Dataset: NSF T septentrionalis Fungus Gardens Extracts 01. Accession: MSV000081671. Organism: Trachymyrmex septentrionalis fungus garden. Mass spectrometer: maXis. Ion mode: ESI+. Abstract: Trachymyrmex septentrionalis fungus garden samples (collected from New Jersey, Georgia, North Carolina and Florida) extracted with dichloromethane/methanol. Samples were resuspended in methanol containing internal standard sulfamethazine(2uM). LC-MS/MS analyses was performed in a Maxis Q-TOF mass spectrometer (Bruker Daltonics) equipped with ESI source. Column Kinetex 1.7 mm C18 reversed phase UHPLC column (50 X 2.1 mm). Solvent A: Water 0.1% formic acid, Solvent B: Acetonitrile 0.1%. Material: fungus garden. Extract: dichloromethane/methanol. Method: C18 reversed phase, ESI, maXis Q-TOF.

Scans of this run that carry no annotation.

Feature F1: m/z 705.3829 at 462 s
(185.1550 : 9)
(233.2240 : 10)
(279.2099 : 9)
(299.2613 : 78)
(300.2661 : 9)
(303.1646 : 9)
(311.2541 : 30)
(312.1443 : 12)
(325.2724 : 11)
(331.1878 : 15)
(341.1747 : 13)
(350.2462 : 9)
(376.2148 : 13)
(379.1625 : 15)
(402.3207 : 9)
(405.1946 : 9)
(407.2818 : 9)
(419.2069 : 9)
(473.1945 : 11)
(506.0982 : 10)
(513.2775 : 10)
(561.4898 : 9)
(562.5239 : 42)
(608.2677 : 10)
(625.3179 : 20)
(626.3278 : 13)
(703.3927 : 23)
(705.3813 : 999)

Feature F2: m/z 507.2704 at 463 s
(173.1330 : 23)
(178.0821 : 25)
(200.1334 : 17)
(231.0029 : 32)
(234.1447 : 22)
(243.1213 : 21)
(249.1176 : 100)
(250.1149 : 31)
(258.1426 : 19)
(259.0000 : 38)
(272.1597 : 19)
(309.2760 : 17)
(310.2791 : 17)
(322.1501 : 22)
(340.0891 : 17)
(359.1851 : 40)
(360.2125 : 24)
(361.0424 : 23)
(379.2085 : 17)
(385.1680 : 18)
(415.3121 : 21)
(425.9813 : 142)
(426.9951 : 18)
(427.3364 : 29)
(427.9782 : 30)
(489.2657 : 19)
(493.2153 : 22)
(507.2734 : 999)

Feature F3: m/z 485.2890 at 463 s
(179.1053 : 999)
(180.0900 : 445)
(194.0406 : 675)
(205.0983 : 363)
(218.1169 : 643)
(229.0979 : 414)
(229.1586 : 350)
(232.0853 : 445)
(232.1119 : 318)
(236.1220 : 350)
(248.0789 : 713)
(259.1347 : 344)
(260.1354 : 414)
(287.2032 : 560)
(321.2189 : 420)
(340.1782 : 445)
(378.1816 : 445)
(386.2713 : 356)
(388.2476 : 496)
(389.1045 : 579)
(389.3385 : 331)
(409.1614 : 369)
(415.2251 : 458)
(435.2927 : 490)
(453.1512 : 325)
(464.2368 : 916)
(470.1512 : 369)
(483.2958 : 458)

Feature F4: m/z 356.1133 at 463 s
(173.0277 : 39)
(175.1152 : 48)
(179.9934 : 37)
(189.1273 : 136)
(190.1332 : 33)
(192.1830 : 42)
(207.0807 : 46)
(208.0892 : 44)
(217.0658 : 46)
(218.1214 : 34)
(248.0543 : 37)
(252.2352 : 34)
(266.0641 : 274)
(268.0615 : 38)
(273.1969 : 35)
(276.9950 : 41)
(292.1207 : 46)
(297.1203 : 58)
(300.0510 : 669)
(301.0518 : 71)
(322.1277 : 273)
(323.1362 : 211)
(336.3279 : 273)
(337.3350 : 37)
(340.2177 : 34)
(341.1735 : 67)
(354.2744 : 50)
(356.1134 : 999)

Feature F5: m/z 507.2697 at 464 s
(227.0974 : 33)
(248.1111 : 51)
(249.1170 : 183)
(259.0200 : 35)
(260.0018 : 47)
(263.0699 : 32)
(264.1288 : 42)
(281.0955 : 41)
(282.1653 : 49)
(301.9985 : 34)
(306.8762 : 38)
(339.1276 : 35)
(348.1483 : 32)
(359.1728 : 38)
(371.1544 : 48)
(406.1882 : 35)
(408.8568 : 32)
(409.2987 : 39)
(411.0113 : 33)
(425.9801 : 100)
(427.3649 : 54)
(435.1801 : 52)
(447.2630 : 33)
(466.3488 : 37)
(490.3464 : 40)
(505.2588 : 41)
(505.3312 : 58)
(507.2712 : 999)

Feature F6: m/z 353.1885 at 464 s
(175.1158 : 288)
(177.1658 : 114)
(179.9921 : 153)
(183.1018 : 152)
(189.1273 : 999)
(206.0095 : 291)
(207.0838 : 445)
(232.1312 : 162)
(233.1351 : 124)
(239.0397 : 167)
(246.0939 : 123)
(248.0504 : 162)
(249.1254 : 135)
(254.2524 : 114)
(266.0634 : 273)
(272.2031 : 147)
(277.8436 : 188)
(279.2376 : 159)
(289.1733 : 170)
(297.1189 : 220)
(300.0477 : 692)
(309.1173 : 114)
(311.0887 : 131)
(322.0645 : 148)
(322.1279 : 754)
(336.3283 : 332)
(338.1625 : 128)
(339.8035 : 118)

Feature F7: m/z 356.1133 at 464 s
(167.9929 : 35)
(173.0309 : 34)
(175.1104 : 105)
(176.1158 : 21)
(179.9971 : 30)
(189.1299 : 161)
(190.1357 : 72)
(194.0042 : 21)
(207.0850 : 71)
(240.0448 : 24)
(265.0526 : 58)
(266.0646 : 217)
(267.0681 : 112)
(297.1161 : 61)
(300.0512 : 395)
(301.0578 : 60)
(302.0493 : 36)
(308.1073 : 50)
(309.1180 : 17)
(322.1230 : 325)
(323.1300 : 131)
(324.1360 : 20)
(325.2280 : 17)
(336.3245 : 29)
(356.1135 : 999)

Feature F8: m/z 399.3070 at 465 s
(166.9755 : 75)
(167.1047 : 75)
(205.0686 : 101)
(214.0192 : 72)
(218.1386 : 96)
(219.0501 : 109)
(226.0090 : 83)
(229.0975 : 66)
(231.1180 : 88)
(231.1654 : 97)
(245.0877 : 112)
(251.1564 : 62)
(259.1418 : 62)
(263.0999 : 138)
(265.0070 : 102)
(309.1532 : 64)
(330.2381 : 66)
(344.2311 : 85)
(365.2054 : 63)
(379.1769 : 66)
(382.1852 : 80)
(382.3510 : 92)
(395.2259 : 133)
(396.2079 : 85)
(397.2346 : 101)
(397.2761 : 89)
(397.3637 : 70)
(399.3060 : 999)

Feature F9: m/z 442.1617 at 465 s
(194.0814 : 103)
(207.0041 : 189)
(213.0952 : 217)
(214.1018 : 103)
(219.0280 : 101)
(219.1200 : 87)
(232.9886 : 188)
(233.9978 : 107)
(260.9850 : 80)
(272.0865 : 76)
(278.0033 : 999)
(279.0110 : 162)
(280.0005 : 222)
(285.1450 : 96)
(287.1403 : 187)
(288.1412 : 83)
(317.1064 : 75)
(327.1012 : 130)
(329.1074 : 104)
(352.2764 : 96)
(360.0848 : 764)
(361.0825 : 84)
(376.3227 : 75)
(383.2596 : 76)
(395.2069 : 120)
(409.1789 : 92)
(430.1109 : 91)
(442.1646 : 261)

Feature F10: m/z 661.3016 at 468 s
(181.1065 : 48)
(248.0915 : 45)
(251.0258 : 49)
(251.1248 : 69)
(265.9987 : 46)
(268.2646 : 60)
(277.1906 : 59)
(283.2914 : 63)
(299.2564 : 135)
(304.2588 : 86)
(307.2108 : 71)
(377.2261 : 60)
(387.2757 : 50)
(405.1908 : 74)
(412.2346 : 62)
(455.1347 : 122)
(485.2603 : 74)
(499.3529 : 58)
(516.7509 : 69)
(523.4698 : 999)
(524.4789 : 177)
(605.2419 : 125)
(605.4167 : 46)
(606.2464 : 46)
(616.2538 : 49)
(658.4399 : 49)
(659.3903 : 75)
(661.3067 : 877)

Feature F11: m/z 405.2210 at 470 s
(167.9916 : 57)
(175.1212 : 45)
(179.0517 : 44)
(193.0979 : 62)
(205.0665 : 47)
(219.0947 : 45)
(221.1042 : 83)
(222.1028 : 72)
(249.1280 : 818)
(250.1319 : 261)
(252.1362 : 60)
(279.1380 : 48)
(286.0934 : 104)
(327.1726 : 999)
(328.1750 : 174)
(329.1738 : 59)
(345.2621 : 44)

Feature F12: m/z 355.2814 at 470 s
(178.0821 : 231)
(179.9948 : 238)
(187.1164 : 235)
(197.0967 : 277)
(201.1341 : 314)
(205.0999 : 332)
(205.9360 : 247)
(207.0842 : 262)
(215.1093 : 207)
(218.0913 : 301)
(231.1280 : 241)
(237.1622 : 213)
(239.1011 : 152)
(241.1618 : 186)
(267.1487 : 256)
(289.0468 : 253)
(300.0511 : 161)
(301.0441 : 207)
(303.1164 : 213)
(310.0988 : 207)
(319.1884 : 256)
(322.1310 : 423)
(338.2339 : 192)
(341.2114 : 180)
(353.2678 : 158)
(355.2861 : 999)

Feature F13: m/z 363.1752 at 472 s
(202.0777 : 175)
(203.0919 : 105)
(204.0900 : 107)
(215.1831 : 73)
(216.0874 : 102)
(228.1033 : 89)
(229.1050 : 128)
(230.1056 : 243)
(231.1168 : 999)
(232.1230 : 220)
(233.1299 : 107)
(245.2305 : 80)
(246.0629 : 70)
(247.1435 : 105)
(251.1413 : 96)
(257.2211 : 72)
(269.3246 : 82)
(279.0572 : 133)
(283.2638 : 190)
(286.2380 : 71)
(305.2363 : 102)
(319.1402 : 66)
(321.1367 : 80)
(324.1588 : 80)
(327.2315 : 77)
(328.2090 : 100)
(337.1714 : 83)
(341.1374 : 98)

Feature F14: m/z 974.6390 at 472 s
(177.1042 : 157)
(196.1219 : 225)
(233.1915 : 176)
(237.1231 : 405)
(286.0970 : 165)
(305.8880 : 178)
(321.2317 : 168)
(337.1821 : 176)
(353.2170 : 194)
(367.2703 : 320)
(371.2232 : 165)
(379.9309 : 182)
(387.2241 : 163)
(462.1875 : 194)
(519.2280 : 213)
(524.2385 : 184)
(567.2856 : 180)
(601.3858 : 186)
(602.7853 : 192)
(621.1600 : 170)
(705.8600 : 215)
(709.4501 : 182)
(734.4736 : 304)
(734.5249 : 161)
(832.3514 : 159)
(928.5850 : 163)
(935.2689 : 165)
(974.6426 : 999)

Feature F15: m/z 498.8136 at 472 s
(183.0853 : 426)
(187.0886 : 567)
(195.0976 : 544)
(213.1408 : 473)
(219.1243 : 567)
(222.0075 : 491)
(232.1090 : 680)
(233.1847 : 420)
(245.0944 : 372)
(254.1000 : 698)
(264.1037 : 561)
(269.0938 : 828)
(278.2173 : 384)
(309.1731 : 431)
(341.1900 : 438)
(346.1277 : 396)
(350.3064 : 674)
(355.1897 : 390)
(382.1442 : 798)
(384.3047 : 680)
(387.2132 : 378)
(461.1809 : 999)
(463.1682 : 561)
(466.2023 : 573)
(480.4255 : 372)
(482.3439 : 408)
(496.3344 : 751)
(497.2869 : 550)

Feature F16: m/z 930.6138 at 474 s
(193.0972 : 120)
(219.1784 : 113)
(221.1391 : 135)
(223.1287 : 217)
(233.0393 : 117)
(239.1517 : 147)
(248.2105 : 128)
(256.1497 : 203)
(261.0847 : 166)
(273.0539 : 118)
(277.2104 : 284)
(278.2207 : 122)
(302.2108 : 151)
(349.2707 : 135)
(367.2618 : 321)
(373.2031 : 135)
(419.1552 : 142)
(423.3544 : 115)
(497.2094 : 181)
(549.5240 : 140)
(563.5259 : 113)
(582.2461 : 120)
(583.3619 : 118)
(635.5399 : 142)
(737.4161 : 122)
(762.2244 : 130)
(773.3471 : 115)
(930.6126 : 999)

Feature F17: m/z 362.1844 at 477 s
(188.0531 : 115)
(203.0219 : 110)
(207.0124 : 101)
(216.0840 : 166)
(231.1153 : 185)
(233.1283 : 105)
(233.1555 : 99)
(245.0945 : 123)
(245.1287 : 93)
(248.1178 : 517)
(257.1256 : 614)
(267.0889 : 211)
(268.0928 : 134)
(268.3013 : 200)
(283.2541 : 134)
(283.2798 : 115)
(285.1019 : 642)
(298.1563 : 518)
(299.1597 : 114)
(302.1912 : 107)
(303.1127 : 580)
(306.2330 : 110)
(312.1381 : 178)
(331.0797 : 139)
(340.3299 : 120)
(343.1468 : 103)
(360.3598 : 396)
(362.1800 : 999)

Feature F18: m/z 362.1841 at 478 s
(193.0972 : 272)
(193.2005 : 174)
(203.0923 : 321)
(207.0818 : 389)
(207.1391 : 225)
(215.0880 : 218)
(216.0863 : 211)
(219.0816 : 209)
(221.0327 : 375)
(225.1588 : 174)
(231.1242 : 347)
(232.1187 : 251)
(233.1284 : 514)
(239.1286 : 244)
(248.1154 : 249)
(259.1158 : 239)
(268.2999 : 307)
(283.2664 : 291)
(284.2785 : 281)
(285.1026 : 605)
(298.1695 : 302)
(303.1162 : 999)
(311.2263 : 181)
(312.1399 : 225)
(341.3206 : 190)
(343.1361 : 176)
(360.3600 : 879)
(362.1849 : 396)

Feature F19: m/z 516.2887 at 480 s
(225.1301 : 45)
(283.2646 : 43)
(329.1440 : 159)
(330.1485 : 76)
(331.1516 : 40)
(434.2092 : 999)
(435.2151 : 324)
(516.2879 : 252)

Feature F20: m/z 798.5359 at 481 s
(175.0937 : 93)
(177.1100 : 147)
(179.1046 : 106)
(183.1162 : 106)
(211.1119 : 203)
(217.1275 : 92)
(219.1756 : 606)
(234.1947 : 150)
(237.1264 : 535)
(238.1354 : 90)
(255.1410 : 317)
(256.1406 : 89)
(277.2156 : 216)
(278.2093 : 180)
(301.1352 : 89)
(309.2177 : 91)
(311.2930 : 155)
(313.1993 : 86)
(321.2639 : 114)
(367.2615 : 219)
(368.2663 : 190)
(377.3125 : 97)
(394.0554 : 94)
(397.2393 : 98)
(508.3215 : 85)
(670.3883 : 101)
(782.5156 : 96)
(798.5325 : 999)

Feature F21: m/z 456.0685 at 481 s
(179.9936 : 306)
(181.0020 : 73)
(182.0082 : 58)
(191.9935 : 188)
(207.0045 : 972)
(208.0076 : 91)
(208.9987 : 76)
(228.0806 : 52)
(255.0955 : 344)
(256.1008 : 130)
(257.1084 : 100)
(272.0567 : 323)
(273.0586 : 55)
(289.0827 : 999)
(290.0861 : 268)
(291.0842 : 90)
(312.9958 : 99)

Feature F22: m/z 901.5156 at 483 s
(211.1303 : 581)
(217.1084 : 264)
(229.1422 : 491)
(255.1559 : 408)
(256.1682 : 135)
(273.1723 : 157)
(317.1953 : 99)
(339.1818 : 229)
(345.1551 : 159)
(401.2182 : 999)
(402.2154 : 441)
(427.2374 : 110)
(445.2451 : 520)
(446.2390 : 113)
(457.2822 : 239)
(462.2979 : 88)
(483.2968 : 391)
(484.3055 : 113)
(555.2709 : 117)
(573.2854 : 269)
(574.2930 : 87)
(629.3464 : 271)
(630.3478 : 218)
(631.3688 : 133)
(655.3633 : 112)
(673.3775 : 303)
(801.4280 : 110)
(901.5182 : 607)

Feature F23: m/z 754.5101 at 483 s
(181.0988 : 181)
(184.0727 : 450)
(209.0968 : 271)
(211.1089 : 364)
(219.1702 : 506)
(231.1713 : 249)
(233.1917 : 569)
(237.1312 : 372)
(247.2029 : 231)
(255.1369 : 770)
(260.2097 : 235)
(277.2158 : 408)
(278.2218 : 183)
(299.2533 : 245)
(311.2921 : 195)
(323.2350 : 593)
(367.2620 : 999)
(368.2730 : 332)
(435.2203 : 201)
(452.2042 : 211)
(487.1255 : 207)
(498.1920 : 191)
(579.5375 : 280)
(589.9570 : 199)
(751.4431 : 275)
(752.4128 : 295)
(752.5314 : 332)
(754.5021 : 816)

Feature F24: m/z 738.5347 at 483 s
(261.2273 : 62)
(307.2630 : 999)
(308.2639 : 104)
(311.2540 : 44)
(359.1556 : 40)
(397.6588 : 55)
(423.1893 : 132)
(473.2614 : 40)
(523.4703 : 52)
(551.5076 : 84)
(569.4839 : 48)
(734.4645 : 67)
(735.4839 : 85)

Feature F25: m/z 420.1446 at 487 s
(167.9964 : 60)
(191.1461 : 146)
(192.1437 : 54)
(269.0832 : 51)
(284.0573 : 999)
(285.0557 : 142)
(287.0490 : 46)
(418.1880 : 197)

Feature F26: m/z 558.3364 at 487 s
(182.0911 : 44)
(223.1169 : 64)
(225.1267 : 114)
(239.1435 : 999)
(240.1497 : 103)
(259.0047 : 61)
(265.1537 : 70)
(278.2444 : 49)
(301.2909 : 62)
(307.2684 : 52)
(319.2050 : 47)
(340.3161 : 118)
(341.3230 : 188)
(342.3228 : 84)
(343.2045 : 524)
(344.2137 : 138)
(350.1128 : 79)
(362.1731 : 51)
(371.1564 : 50)
(405.2249 : 46)
(429.2665 : 44)
(431.3387 : 47)
(476.2395 : 88)
(478.2460 : 136)
(479.2682 : 88)
(518.2471 : 44)
(523.2341 : 56)
(555.4213 : 58)

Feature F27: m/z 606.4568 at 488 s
(172.1206 : 48)
(214.1397 : 42)
(245.1063 : 66)
(257.0913 : 45)
(266.0805 : 45)
(283.2660 : 108)
(284.2899 : 54)
(289.2494 : 41)
(302.1535 : 41)
(307.2633 : 999)
(308.2644 : 200)
(309.2680 : 49)
(311.0981 : 43)
(317.2148 : 43)
(331.2171 : 43)
(359.1440 : 42)
(488.2323 : 41)
(571.1810 : 41)
(603.4113 : 43)

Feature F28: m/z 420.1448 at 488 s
(167.9955 : 122)
(191.1426 : 78)
(201.1256 : 50)
(224.0461 : 41)
(250.0668 : 80)
(251.0683 : 83)
(275.1372 : 43)
(284.0558 : 999)
(285.0606 : 204)
(286.0561 : 52)
(300.1340 : 41)
(397.2220 : 93)
(417.3336 : 40)
(418.1892 : 185)

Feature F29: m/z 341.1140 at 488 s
(226.0583 : 208)
(259.0369 : 999)
(260.0372 : 171)
(261.0368 : 52)

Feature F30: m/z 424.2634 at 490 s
(184.0734 : 45)
(193.0784 : 44)
(223.1095 : 169)
(225.1285 : 68)
(251.1430 : 999)
(252.1480 : 124)
(301.1586 : 154)
(329.1927 : 102)
(422.3822 : 40)

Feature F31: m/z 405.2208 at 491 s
(193.1133 : 173)
(198.0867 : 139)
(201.9387 : 131)
(203.9917 : 151)
(209.1438 : 212)
(213.0921 : 115)
(222.1043 : 105)
(242.1325 : 136)
(249.1284 : 752)
(268.1715 : 165)
(269.2337 : 137)
(272.1428 : 99)
(288.0611 : 101)
(296.2651 : 159)
(299.0902 : 102)
(313.1600 : 509)
(322.2373 : 110)
(323.1309 : 150)
(327.1730 : 999)
(328.1761 : 492)
(350.2514 : 186)
(362.0229 : 116)
(362.1667 : 118)
(364.0724 : 98)
(391.2065 : 541)
(392.2121 : 228)
(403.2304 : 107)
(405.2264 : 331)

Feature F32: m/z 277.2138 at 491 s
(201.1595 : 55)
(218.1074 : 117)
(218.1953 : 146)
(219.0537 : 99)
(232.2145 : 173)
(257.1343 : 177)
(262.1152 : 136)
(275.2370 : 999)

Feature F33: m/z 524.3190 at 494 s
(172.0808 : 115)
(184.0787 : 999)
(185.0877 : 93)
(191.1491 : 175)
(213.1201 : 112)
(213.1645 : 85)
(237.1667 : 105)
(239.1041 : 80)
(240.2363 : 97)
(273.1252 : 93)
(280.1398 : 82)
(283.2614 : 125)
(284.2628 : 121)
(287.1300 : 89)
(301.0113 : 84)
(303.2013 : 188)
(323.1072 : 86)
(323.1572 : 80)
(324.2108 : 86)
(346.2255 : 99)
(425.2050 : 84)
(429.2281 : 85)
(445.1871 : 97)
(463.1968 : 144)
(464.3278 : 89)
(465.2631 : 94)
(516.5110 : 80)
(524.3162 : 120)

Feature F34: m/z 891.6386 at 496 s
(191.1427 : 90)
(283.2639 : 159)
(382.3096 : 999)
(383.3132 : 262)
(384.3145 : 43)
(510.3337 : 56)

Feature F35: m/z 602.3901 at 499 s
(185.0835 : 220)
(211.1335 : 159)
(218.1153 : 111)
(229.1447 : 183)
(231.1147 : 108)
(239.1468 : 157)
(279.1051 : 90)
(287.2315 : 89)
(303.1751 : 137)
(307.2634 : 161)
(331.1573 : 104)
(358.1784 : 96)
(369.0990 : 90)
(407.3166 : 102)
(413.2163 : 999)
(414.2130 : 132)
(431.2262 : 354)
(432.1996 : 123)
(432.2316 : 285)
(527.3150 : 84)
(535.3508 : 90)
(573.4978 : 97)
(583.2991 : 111)
(585.3614 : 573)
(586.3588 : 218)
(587.3674 : 114)
(588.3549 : 107)
(600.4262 : 115)

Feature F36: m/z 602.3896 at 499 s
(193.0890 : 72)
(223.1105 : 67)
(227.1713 : 87)
(229.1463 : 83)
(239.1449 : 358)
(301.2132 : 76)
(357.1836 : 168)
(359.1860 : 112)
(375.1415 : 105)
(378.4022 : 71)
(379.2188 : 73)
(404.1152 : 101)
(413.2162 : 999)
(414.2170 : 119)
(431.2287 : 90)
(439.1571 : 84)
(447.3095 : 65)
(450.1988 : 97)
(465.3545 : 78)
(469.4102 : 84)
(470.1391 : 68)
(472.4058 : 64)
(498.1448 : 125)
(499.1548 : 75)
(522.4042 : 68)
(524.1569 : 73)
(585.3641 : 509)
(586.3593 : 222)

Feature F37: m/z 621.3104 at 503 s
(185.1347 : 8)
(199.1475 : 15)
(239.0502 : 10)
(249.0992 : 8)
(253.1394 : 13)
(256.2207 : 9)
(258.1041 : 10)
(261.1305 : 9)
(277.1717 : 14)
(279.1175 : 16)
(296.1267 : 10)
(315.2296 : 12)
(319.2131 : 9)
(323.1755 : 9)
(351.1745 : 11)
(405.2124 : 12)
(415.2436 : 10)
(433.1514 : 139)
(434.1569 : 13)
(503.4774 : 10)
(509.1834 : 14)
(565.2474 : 163)
(566.2538 : 39)
(567.2523 : 17)
(574.7806 : 13)
(619.1823 : 11)
(619.3527 : 15)
(621.3099 : 999)

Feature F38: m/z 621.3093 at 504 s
(203.1249 : 23)
(215.0817 : 23)
(228.9101 : 22)
(229.1030 : 27)
(234.0848 : 19)
(239.0429 : 27)
(239.0891 : 31)
(247.0789 : 18)
(255.0668 : 20)
(263.1170 : 18)
(283.1109 : 27)
(294.2017 : 20)
(315.3459 : 19)
(393.0890 : 19)
(426.2600 : 24)
(433.1556 : 98)
(434.1612 : 27)
(455.1926 : 24)
(456.0042 : 19)
(467.8483 : 21)
(535.2256 : 28)
(540.0170 : 37)
(561.2546 : 27)
(562.3730 : 23)
(565.2455 : 129)
(566.2495 : 77)
(619.3793 : 39)
(621.3112 : 999)

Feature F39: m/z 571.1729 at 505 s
(192.0640 : 53)
(195.1356 : 62)
(201.0700 : 55)
(232.2150 : 51)
(245.0992 : 77)
(276.0635 : 58)
(295.2088 : 108)
(297.2693 : 64)
(299.2536 : 62)
(300.9977 : 59)
(312.2997 : 104)
(328.2915 : 52)
(348.1442 : 50)
(368.3519 : 173)
(369.3569 : 108)
(377.0442 : 207)
(382.2855 : 56)
(399.0312 : 111)
(404.1884 : 535)
(405.1902 : 74)
(406.1869 : 187)
(460.2470 : 79)
(472.4388 : 62)
(551.4969 : 95)
(568.3737 : 53)
(569.3514 : 62)
(569.5259 : 62)
(571.1763 : 999)

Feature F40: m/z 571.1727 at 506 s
(174.1288 : 68)
(213.1689 : 56)
(215.0500 : 59)
(244.0097 : 54)
(245.0927 : 51)
(245.1725 : 50)
(260.0934 : 54)
(269.2224 : 83)
(299.2618 : 67)
(311.2969 : 86)
(316.1471 : 54)
(327.2938 : 111)
(340.3132 : 54)
(368.3483 : 78)
(377.0402 : 82)
(399.0277 : 345)
(400.0252 : 114)
(401.0264 : 90)
(404.1855 : 456)
(405.1991 : 168)
(406.1829 : 71)
(413.2521 : 61)
(429.1297 : 55)
(488.2008 : 53)
(492.3583 : 52)
(495.3588 : 62)
(569.5433 : 119)
(571.1727 : 999)

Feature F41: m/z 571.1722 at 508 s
(221.1373 : 21)
(225.2279 : 22)
(232.0410 : 22)
(235.1501 : 40)
(244.0094 : 30)
(277.1315 : 24)
(311.1199 : 22)
(317.2247 : 21)
(331.2156 : 88)
(352.2066 : 22)
(368.3454 : 39)
(377.0467 : 74)
(378.0471 : 29)
(379.0343 : 40)
(399.0253 : 361)
(400.0272 : 72)
(401.0214 : 42)
(402.0276 : 24)
(404.1854 : 505)
(405.1913 : 112)
(551.5244 : 21)
(552.5168 : 28)
(569.5325 : 274)
(571.1711 : 999)

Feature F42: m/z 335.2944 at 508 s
(168.0061 : 209)
(177.1661 : 125)
(185.0429 : 158)
(187.1454 : 149)
(213.1271 : 102)
(217.1898 : 103)
(224.1266 : 116)
(225.0451 : 102)
(225.1696 : 150)
(239.1171 : 136)
(243.1155 : 114)
(245.1328 : 78)
(251.1517 : 74)
(252.2348 : 134)
(279.1129 : 127)
(279.2276 : 65)
(290.1924 : 145)
(293.2237 : 120)
(298.1266 : 127)
(305.1713 : 74)
(320.2022 : 555)
(321.2050 : 999)
(322.2090 : 270)
(333.2589 : 85)
(335.2902 : 130)

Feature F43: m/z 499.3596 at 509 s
(172.0820 : 8)
(190.1313 : 9)
(199.0721 : 7)
(202.9605 : 6)
(209.1426 : 6)
(216.1052 : 7)
(223.1553 : 6)
(228.0877 : 8)
(231.1284 : 10)
(244.1282 : 8)
(247.0827 : 6)
(247.2196 : 7)
(254.1389 : 6)
(265.1537 : 15)
(266.1613 : 10)
(267.1651 : 34)
(329.1903 : 6)
(335.2195 : 30)
(341.1344 : 8)
(343.1978 : 9)
(343.2238 : 11)
(345.1622 : 6)
(345.2097 : 7)
(368.7911 : 6)
(445.2724 : 8)
(479.2327 : 9)
(496.3899 : 7)
(499.3611 : 999)

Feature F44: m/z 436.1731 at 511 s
(178.0755 : 44)
(181.9822 : 45)
(185.1351 : 62)
(192.0906 : 62)
(194.0969 : 80)
(211.1444 : 58)
(223.1119 : 270)
(251.1775 : 43)
(252.1938 : 51)
(254.0259 : 47)
(254.0641 : 137)
(263.1805 : 47)
(267.1784 : 52)
(267.2067 : 45)
(283.2626 : 79)
(301.1545 : 193)
(332.1077 : 999)
(333.1117 : 127)
(358.1285 : 718)
(359.1299 : 136)
(360.1214 : 61)
(418.2588 : 42)
(436.1752 : 807)

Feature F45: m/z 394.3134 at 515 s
(251.0762 : 42)
(295.2083 : 94)
(312.1961 : 999)
(313.1991 : 102)
(360.3259 : 81)

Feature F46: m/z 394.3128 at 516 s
(175.1272 : 87)
(177.1694 : 131)
(197.1286 : 88)
(211.1528 : 108)
(215.0829 : 165)
(217.1006 : 111)
(224.2070 : 112)
(226.1331 : 166)
(227.1645 : 101)
(232.1467 : 103)
(232.2008 : 84)
(236.0886 : 87)
(239.1436 : 75)
(250.2131 : 98)
(277.1972 : 112)
(283.1025 : 98)
(295.2060 : 216)
(296.1653 : 127)
(298.0149 : 87)
(312.1659 : 81)
(312.1973 : 999)
(313.1982 : 351)
(324.1703 : 89)
(327.2330 : 90)
(335.2932 : 99)
(346.3866 : 103)
(377.2818 : 76)
(392.2145 : 80)

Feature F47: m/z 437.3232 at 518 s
(168.0923 : 37)
(169.1009 : 23)
(170.9871 : 53)
(171.1201 : 51)
(181.0952 : 35)
(183.9998 : 23)
(184.1400 : 44)
(185.1309 : 27)
(190.1491 : 31)
(191.1399 : 37)
(191.1745 : 24)
(193.1712 : 34)
(211.0480 : 46)
(224.1054 : 23)
(225.1579 : 34)
(251.1792 : 82)
(256.1685 : 27)
(267.1726 : 30)
(269.1521 : 30)
(271.1355 : 39)
(273.1909 : 23)
(332.1081 : 27)
(393.7199 : 56)
(418.1592 : 53)
(432.2219 : 37)
(435.2816 : 23)
(435.3754 : 64)
(437.3228 : 999)

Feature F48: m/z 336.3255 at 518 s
(195.1755 : 42)
(195.2032 : 71)
(196.1995 : 81)
(197.1317 : 57)
(198.1344 : 57)
(201.1085 : 53)
(206.1162 : 65)
(210.1776 : 50)
(211.1886 : 81)
(213.2366 : 80)
(215.1374 : 65)
(219.2104 : 279)
(220.1785 : 80)
(220.2107 : 137)
(226.1643 : 47)
(236.2381 : 30)
(237.2260 : 151)
(238.2172 : 90)
(251.1342 : 103)
(254.2457 : 560)
(256.2579 : 137)
(257.2264 : 103)
(258.8754 : 80)
(308.3057 : 104)
(317.2249 : 95)
(321.2128 : 47)
(334.2103 : 47)
(336.3279 : 999)

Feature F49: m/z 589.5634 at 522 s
(173.1269 : 102)
(214.1291 : 117)
(217.0897 : 109)
(217.1074 : 93)
(221.1459 : 119)
(229.1476 : 116)
(231.1243 : 96)
(232.1237 : 88)
(235.1079 : 119)
(235.1373 : 95)
(290.1344 : 87)
(300.2632 : 106)
(303.2323 : 83)
(304.1566 : 83)
(306.2754 : 999)
(307.2821 : 194)
(310.2799 : 97)
(313.2756 : 99)
(317.8068 : 85)
(321.1851 : 85)
(328.2915 : 101)
(352.2655 : 93)
(360.1382 : 89)
(386.1685 : 92)
(570.4118 : 112)
(586.3502 : 115)
(587.2324 : 95)
(587.2997 : 123)

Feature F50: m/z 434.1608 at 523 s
(198.1355 : 45)
(199.9616 : 42)
(208.0293 : 50)
(239.1823 : 44)
(253.1570 : 94)
(260.0199 : 284)
(261.0180 : 81)
(262.0325 : 41)
(309.2765 : 128)
(310.2798 : 48)
(316.0819 : 679)
(317.0868 : 42)
(378.0995 : 999)
(379.1044 : 110)
(380.0952 : 79)
(434.1583 : 431)

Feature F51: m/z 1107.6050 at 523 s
(191.1057 : 27)
(225.2228 : 25)
(261.1684 : 24)
(340.1740 : 32)
(448.2935 : 28)
(451.1524 : 25)
(534.3936 : 26)
(536.4850 : 38)
(537.4927 : 26)
(539.3488 : 25)
(549.4993 : 41)
(583.1003 : 29)
(661.3525 : 26)
(669.3442 : 24)
(669.4571 : 33)
(682.6453 : 69)
(683.6412 : 24)
(752.4885 : 50)
(752.5424 : 29)
(859.4883 : 25)
(935.5063 : 41)
(936.5366 : 40)
(937.5146 : 26)
(937.5443 : 33)
(1086.6403 : 52)
(1087.6714 : 25)
(1104.6508 : 35)
(1107.6068 : 999)
